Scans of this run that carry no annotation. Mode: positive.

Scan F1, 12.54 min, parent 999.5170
Product m/z	I
665.3467	100
941.5484	73
621.2442	23
914.6564	20
666.0590	16
982.0678	15
957.1257	10
869.4641	10
819.4882	9
685.3188	9
955.5038	9
687.3674	8
915.3878	8
975.0055	7
659.3041	7
733.5558	6
357.2380	5
968.7370	5

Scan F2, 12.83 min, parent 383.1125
Product m/z	I
217.0413	100
148.9437	79
297.0366	46
365.2393	12

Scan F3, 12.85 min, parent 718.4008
Product m/z	I
501.3242	100
641.4135	61
301.1382	48
441.3245	45
455.2811	34
255.1234	25
315.1664	25
587.3561	20
629.5240	20
387.2564	18
647.3895	17
701.5359	15
241.0919	15
401.2203	12
515.3517	12
201.0560	10
529.4083	8
700.6662	6

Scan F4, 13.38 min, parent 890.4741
Product m/z	I
673.5489	100
487.3116	69
627.4413	60
813.5479	49
801.5688	42
427.4015	29
701.5328	28
301.2855	27
441.3284	25
287.1459	24
473.3445	22
613.4341	21
759.6065	20
687.5656	20
573.4384	18
387.3001	17
241.1105	16
373.2608	13

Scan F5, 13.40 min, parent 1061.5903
Product m/z	I
976.5542	100
1017.6259	50
1019.7849	40
1026.3910	39
897.6461	35
1002.6203	33
465.3976	33
741.5380	29
1015.5175	29
776.5293	23
1003.7198	22
999.4833	20
1025.4554	20
1044.6544	20
736.0721	19
493.2523	18
1043.4794	18
1028.4418	17

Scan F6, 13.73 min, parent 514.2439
Product m/z	I
455.1705	100
505.8378	68
496.4779	33
506.5488	25
497.4380	22
495.2942	16
394.4321	14
469.2411	13
456.2604	13
321.3229	9
409.3827	8
498.4731	8
451.4404	7
228.0175	6
457.3386	6
369.3968	6
255.1989	6
429.2615	6

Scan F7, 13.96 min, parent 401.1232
Product m/z	I
300.2542	100
301.1788	95
329.1500	62
383.4030	60
201.0724	52
299.2433	37
384.3084	26
199.0740	17
279.2496	13
356.2897	11
393.0171	11
235.1516	10
285.2244	9
200.1693	9
311.2928	8
340.3110	8
338.3275	7
317.1552	7

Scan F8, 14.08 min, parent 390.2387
Product m/z	I
306.2020	100
307.1325	17
362.2997	5

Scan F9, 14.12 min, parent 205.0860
Product m/z	I
149.0364	100
201.1954	11
161.1512	10
121.1026	8
83.0482	4

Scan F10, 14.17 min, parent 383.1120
Product m/z	I
297.0462	100
148.9597	29
235.1252	26
365.3763	21
323.2532	7
217.1922	6
269.1657	5
338.3482	5
364.3433	5
298.1123	5
327.1707	4

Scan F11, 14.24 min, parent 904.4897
Product m/z	I
687.4617	100
501.3316	52
827.5490	44
487.3320	42
641.5226	41
627.5280	33
441.3479	33
301.2152	24
815.5303	21
387.3157	18
701.4719	16
773.5531	16
241.2005	15
255.1291	15
587.4735	12
573.3732	12
715.5432	12
427.3235	10

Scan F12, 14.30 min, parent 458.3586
Product m/z	I
449.8413	100
400.2449	30
441.4109	24
450.4554	20
440.4162	17
413.3343	17
386.8350	14
373.3329	13
377.2922	10
398.2956	8
426.4085	8
244.0666	7
325.4054	5
425.6749	5
417.9916	5
399.2959	5
371.3322	5
368.4540	4

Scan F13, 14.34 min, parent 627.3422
Product m/z	I
591.2709	100
144.0892	13
260.8983	12
567.1640	12
160.9079	12
551.8561	12
241.8047	12
273.2860	11
584.7114	11
221.8633	11
209.8995	10
179.1593	10
252.2120	9

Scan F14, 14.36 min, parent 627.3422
Product m/z	I
591.4747	100
592.4827	26
609.8846	10
567.4268	8
569.4978	7
541.4577	6
582.5306	6
495.4000	5
548.7064	4

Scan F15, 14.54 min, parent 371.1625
Product m/z	I
268.2707	100
353.4060	19
355.1076	19
259.2380	7

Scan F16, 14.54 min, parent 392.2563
Product m/z	I
308.1867	100
307.1844	53
306.1815	21
374.2438	11

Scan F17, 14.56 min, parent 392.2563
Product m/z	I
374.2803	100
308.2085	30
307.2183	18
306.2080	6
290.1739	5

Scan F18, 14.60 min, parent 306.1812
Product m/z	I
223.1433	100
222.0912	81
288.2361	72
184.1105	37
183.1745	36
261.1764	29
289.2567	29
250.2076	17
287.1826	11
274.2844	9
264.2084	8
220.2091	8
271.3394	7
137.1096	7
176.1573	7
265.0809	7
137.9978	7
236.0152	6

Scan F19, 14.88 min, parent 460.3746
Product m/z	I
348.4137	100
443.2751	46
451.5074	35
321.2859	20
140.1018	18
442.4193	15
349.2916	13
389.3077	9
415.3188	8
404.3166	7
347.4183	7
329.3526	7
452.4537	7
425.4643	6
381.3193	6
397.2805	5
375.0005	5
402.2839	5

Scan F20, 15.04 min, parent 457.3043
Product m/z	I
372.1670	100
146.9820	60
311.2547	35
128.9539	31
446.1703	20
97.0649	20
380.2649	19
96.0754	18
182.0602	18
149.1790	17

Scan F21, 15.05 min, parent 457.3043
Product m/z	I
439.3913	100
399.2829	83
397.2194	60
372.2714	54
440.3156	51
425.3999	40
373.2599	35
257.1794	25
441.2194	24
369.2437	22
401.3759	19
421.3666	19
375.1728	18
413.1859	18
337.3651	17
412.3026	17
209.0898	15
431.2187	14

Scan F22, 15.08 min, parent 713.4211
Product m/z	I
216.0811	100
499.4040	98
298.2232	68
581.5961	39
416.3546	11
500.4008	9
704.6403	9
217.1376	8
538.4707	6
669.3584	6
695.6227	6
158.9935	5

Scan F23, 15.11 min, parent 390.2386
Product m/z	I
306.1626	100
307.1300	16
362.2569	5
223.0644	4

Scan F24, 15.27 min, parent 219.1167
Product m/z	I
91.0490	100
141.0046	55
201.2134	28
163.0951	16
159.0928	15
149.0951	12
191.2088	8
157.1047	4
95.1168	4

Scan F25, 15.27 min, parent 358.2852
Product m/z	I
229.1331	100
228.1313	69
227.1276	25
166.0946	24
165.0911	19
121.0642	11
167.0971	11
122.0684	10
133.0849	9
216.1230	9
191.1067	5
128.9536	4
134.0905	4

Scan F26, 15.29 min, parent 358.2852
Product m/z	I
341.2200	100
229.1089	80
228.0958	58
227.0406	13
340.1327	11

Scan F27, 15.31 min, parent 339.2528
Product m/z	I
321.3181	100
217.1514	44
303.3612	11
219.1501	10
293.3345	8
151.0015	7
283.3229	6
135.0790	5

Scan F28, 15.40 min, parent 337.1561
Product m/z	I
337.1557	100
319.2629	8
123.1172	5
109.1008	4
151.1476	4
95.0850	4
121.1020	3
137.1308	3
149.1313	3
301.2561	3
281.1305	2
308.2828	2
242.2417	2
184.9316	2

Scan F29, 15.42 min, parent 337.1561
Product m/z	I
319.3637	100
292.2950	19
281.2530	17
207.1869	9
177.1924	9
279.2118	9
123.0484	7
295.3511	7
249.2892	7
133.0551	6
263.1938	6
261.3145	6
233.9920	6
191.2303	5
309.3054	5
291.2596	5
245.2352	4

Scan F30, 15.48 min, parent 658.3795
Product m/z	I
441.2675	100
587.2970	37
641.3415	35
387.2020	31
241.1437	29
515.2593	29
255.1264	24
569.3229	23
201.0194	11
187.0781	9
227.1628	5
533.2393	5

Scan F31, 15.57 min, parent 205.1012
Product m/z	I
203.1789	100
149.0675	64
202.1037	62
200.1368	57
135.1419	37
187.1384	34
163.0218	33
121.0094	21
188.1020	12
177.1363	11
159.1275	10
163.8596	10
200.9762	7
145.0955	7
188.8629	6

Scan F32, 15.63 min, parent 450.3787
Product m/z	I
433.3631	100
289.2137	22
432.4909	12
361.3466	10
145.0621	7
431.7853	4
434.3865	4

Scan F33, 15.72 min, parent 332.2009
Product m/z	I
315.2076	100
314.2581	95
255.0207	54
272.2698	45
297.2031	34
290.2678	28
258.1358	26
136.1652	26
219.2219	23
316.2969	20
274.2836	17
287.2578	15
192.2212	14
269.2912	14
244.1579	13
190.2381	11
161.0171	10
165.1704	10

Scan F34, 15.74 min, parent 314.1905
Product m/z	I
297.2341	100
296.3131	61
185.1701	37
184.1074	31
183.1279	16
214.1558	11
165.1525	10
269.2815	8
219.1591	7
298.1921	5
194.0751	5
193.1910	5

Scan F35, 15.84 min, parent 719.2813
Product m/z	I
710.6087	100
701.7924	16
674.3464	12
702.5598	10
675.0151	7
610.4077	6
418.3051	5

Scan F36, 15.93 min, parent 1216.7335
Product m/z	I
1199.8340	100
1095.8654	16
477.3561	16
329.2072	14
353.2523	4

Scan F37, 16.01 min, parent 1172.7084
Product m/z	I
1155.7556	100
1051.6831	21
477.3566	15
329.1292	13
1154.8407	6

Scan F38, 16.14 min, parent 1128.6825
Product m/z	I
1111.7517	100
1007.7243	25
477.3013	16
329.1573	14
1111.0911	14

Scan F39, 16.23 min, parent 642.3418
Product m/z	I
475.2752	100
325.1939	29
419.2673	20
191.0108	20
625.4634	15
327.1918	14
607.4752	13
457.2978	11
589.4544	11
493.4150	7
135.1337	6
341.2771	5
606.3766	5
501.3570	5
173.1383	5
624.8387	4

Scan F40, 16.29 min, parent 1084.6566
Product m/z	I
1067.6455	100
963.5767	26
477.2928	11
329.1638	10

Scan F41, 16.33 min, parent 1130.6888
Product m/z	I
1113.7362	100
1112.8671	15
1009.7357	14
1008.6815	8
478.3988	6
330.1408	5
479.4083	4

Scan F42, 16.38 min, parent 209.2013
Product m/z	I
191.1685	100
139.1787	12
121.0549	12
153.1812	11
149.1976	8
151.0029	8
137.0725	7
173.1348	7
181.2155	6
167.1124	6
135.1476	5
83.0118	4

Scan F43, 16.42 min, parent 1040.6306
Product m/z	I
1023.7169	100
919.6641	24
477.3640	11
329.2184	9

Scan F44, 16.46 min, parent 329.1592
Product m/z	I
273.0128	100
269.1954	76
187.1126	41
252.9796	37
250.9831	33
213.0053	30
268.2387	26
217.0673	21
311.2028	17
157.0553	8
174.9414	6
209.1009	6
185.1227	5
259.2471	5
255.1862	4
312.1592	4
207.1049	4
284.3317	4

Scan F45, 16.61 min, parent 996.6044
Product m/z	I
979.6918	100
875.6527	27
477.3611	11
329.2209	8

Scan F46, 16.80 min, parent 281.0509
Product m/z	I
263.2235	100
245.2810	27
235.1983	12
155.1580	8
223.2294	7
123.0961	6
239.2797	6
264.2812	5
221.2268	5
169.2026	4
179.2235	4

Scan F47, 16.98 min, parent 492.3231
Product m/z	I
475.4106	100
483.8862	25
474.3658	14
484.5562	9
447.6802	5

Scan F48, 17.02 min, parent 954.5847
Product m/z	I
937.6024	100
936.6571	37
833.5642	21
832.6020	15
478.3094	5

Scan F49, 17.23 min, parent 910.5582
Product m/z	I
893.5975	100
789.5758	21
788.5887	10
892.5884	8

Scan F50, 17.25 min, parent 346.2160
Product m/z	I
311.1947	100
131.0125	45
233.1973	10
207.0912	9
328.2432	5
329.3773	5

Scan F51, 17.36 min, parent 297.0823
Product m/z	I
279.2578	100
281.0733	89
219.1568	56
137.1593	26
151.0214	25
193.2227	18
95.0883	15
179.2141	13
181.2125	13
191.1934	12
177.1785	11
280.2689	11
119.1354	11
123.1355	10
237.1410	9
125.0563	9
205.2240	8
111.1313	7

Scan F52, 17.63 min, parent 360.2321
Product m/z	I
343.3195	100
150.1055	64
342.3642	54
255.2511	47
352.3730	43
329.9729	40
317.3189	38
300.2619	32
325.2420	31
296.2737	30
279.2366	30
165.0944	22
238.2065	21
171.1124	20
314.2367	19
268.3269	18
275.0976	18
235.2367	17

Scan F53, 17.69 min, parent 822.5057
Product m/z	I
805.5971	100
701.5322	24
700.5615	12
804.6443	10

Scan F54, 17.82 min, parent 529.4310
Product m/z	I
388.4509	100
471.4332	93
520.7265	25
511.3395	23
512.4564	19
469.1528	19
485.4668	12
521.5256	10
228.1937	10
470.1979	10
387.4336	8
209.1987	7
403.4279	7
454.5365	6
244.2819	6
177.0554	5
335.3555	4
453.2356	4

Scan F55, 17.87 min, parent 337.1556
Product m/z	I
319.3467	100
277.2268	17
301.3479	14
121.1614	9
279.2636	8
135.0932	8
195.2190	7
235.2208	5
179.1469	5
205.1993	4
291.1915	4
111.0988	4
281.2421	4

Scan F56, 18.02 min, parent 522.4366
Product m/z	I
505.5015	100
461.3520	48
504.4166	44
289.2263	26
478.1428	14
462.3952	11
145.1206	9
506.5965	7
184.1599	6
463.2980	5
437.4772	5
467.3952	5
513.5610	4
496.2130	4
361.2693	4
392.9330	4
186.1184	4

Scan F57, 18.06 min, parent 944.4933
Product m/z	I
927.6010	100
777.5021	19
909.6671	16
759.5179	12
493.3535	10
926.9045	9
643.3887	7
815.6118	5
623.4005	5
475.3619	5
569.4390	4
327.2266	4
741.4788	4

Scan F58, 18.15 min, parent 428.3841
Product m/z	I
318.9257	100
341.0656	69
411.3383	50
309.3479	40
410.2440	38
270.2093	37
368.1970	26
343.1739	24
370.4258	24
383.1606	24
269.2552	22
359.0215	19
392.6664	15
379.2996	12
316.3257	11
357.1750	9
209.0680	9
402.0735	9

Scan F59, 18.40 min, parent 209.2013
Product m/z	I
191.1807	100
139.0482	18
149.1054	13
182.2368	12
163.1369	8
153.1795	8
168.1074	6
192.1253	5
167.1975	5

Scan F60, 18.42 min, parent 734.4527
Product m/z	I
717.5311	100
613.4269	25
612.4585	14
716.6394	11

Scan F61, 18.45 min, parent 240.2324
Product m/z	I
222.0725	100
223.2011	52
100.0970	50
181.0742	37
152.1987	21
141.1410	20
205.1946	19
194.1301	16
166.1848	16
168.0665	15
153.0967	14
169.1101	12
123.0522	12
208.1956	11
198.1550	11
204.0958	10
150.0572	8
134.0872	8

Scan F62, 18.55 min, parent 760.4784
Product m/z	I
611.4606	100
715.5597	92
507.4537	27
184.0665	20
743.6520	15
329.2179	5
714.7346	5
505.2487	5
675.3111	5
477.4384	4
575.6820	4

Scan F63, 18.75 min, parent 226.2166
Product m/z	I
208.1535	100
167.1818	33
140.9351	18
209.2364	18
166.1806	16
180.1599	14
100.1030	12
191.1060	11
184.1881	9
123.1132	9
137.0105	7
183.1661	6
127.0673	5

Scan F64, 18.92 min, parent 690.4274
Product m/z	I
673.4131	100
569.4232	24
568.5265	13
671.9308	5

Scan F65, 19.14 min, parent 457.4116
Product m/z	I
128.9532	100
287.9188	59
178.9434	58
449.0289	54
115.8650	52
309.8925	50
284.2681	49
343.3483	48

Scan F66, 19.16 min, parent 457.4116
Product m/z	I
399.3304	100
439.3505	16
440.4212	10
412.4394	6
372.3799	4
341.3325	4
397.3436	4
413.8235	4

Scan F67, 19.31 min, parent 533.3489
Product m/z	I
525.1422	100
515.4393	82
516.4305	53
474.8327	34
473.2792	30
491.2375	30
431.3881	25
507.0226	24
452.4435	24
489.5225	23
334.9879	22
470.4313	22
499.5592	21
518.6304	20
498.5299	20
501.1273	19
426.9376	19
339.3990	19

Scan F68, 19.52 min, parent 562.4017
Product m/z	I
545.4629	100
544.5798	76
503.5844	34
433.4418	31
502.4744	28
500.8998	27
543.5132	20
504.4919	19
475.2671	18
325.1920	18
477.3035	17
313.7859	15
338.3923	14
362.3644	14
384.0952	13
327.2899	13
392.7946	13
448.3886	12

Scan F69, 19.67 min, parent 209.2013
Product m/z	I
191.1658	100
163.2109	24
135.1418	15
168.0587	13
165.1676	11
109.1245	11
151.1027	10
139.1032	9
191.9486	8
181.1432	6
173.1197	5

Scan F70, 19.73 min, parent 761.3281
Product m/z	I
184.0380	100
752.8550	33
743.3918	19
744.5462	19
703.4617	13
337.1988	9
600.4694	9
716.8708	8
701.2838	8
395.3674	7
558.7695	7
265.2253	7
648.8007	7
371.3945	6
739.7143	6
679.6171	5
585.5883	5
504.6816	5

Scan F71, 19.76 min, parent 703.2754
Product m/z	I
617.3234	100
235.0590	27
685.5549	20
383.1815	19
469.2763	19
686.6498	13
199.0502	8
618.3149	8
531.2081	7
401.2085	6
695.1677	5
433.2591	4

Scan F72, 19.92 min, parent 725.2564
Product m/z	I
716.8950	100
616.3326	84
708.4429	79
617.1611	62
667.3808	59
666.5840	42
623.3380	24
646.4764	24
637.0286	23
255.2024	23
622.3215	22
707.3989	21
623.9777	20
717.6202	19
241.1353	19
614.1709	17
682.9448	15
460.3725	15

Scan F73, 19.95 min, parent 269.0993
Product m/z	I
251.2498	100
233.2549	54
149.1266	19
123.1513	14
137.1736	10
177.1897	10
209.2608	9
213.1633	7
163.2130	7
171.1835	6
227.2694	5
205.0961	4
197.2140	4
187.2082	4
252.2377	4
125.1516	4

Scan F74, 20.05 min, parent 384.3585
Product m/z	I
366.3755	100
367.3734	50
339.2755	37
384.3556	31
322.3442	26
348.3449	23
349.3105	15
338.3718	14
273.2232	14
310.2943	12
353.0510	12
227.1988	12
329.1180	11
281.1166	10
321.3818	10
328.3653	10
337.3592	8
243.0571	7

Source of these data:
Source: Homo sapiens
MS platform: LTQ Orbitrap Velos
Time: 48 h
Treatment: mock infection (no virus)
Material: primary lung fibroblasts
Method: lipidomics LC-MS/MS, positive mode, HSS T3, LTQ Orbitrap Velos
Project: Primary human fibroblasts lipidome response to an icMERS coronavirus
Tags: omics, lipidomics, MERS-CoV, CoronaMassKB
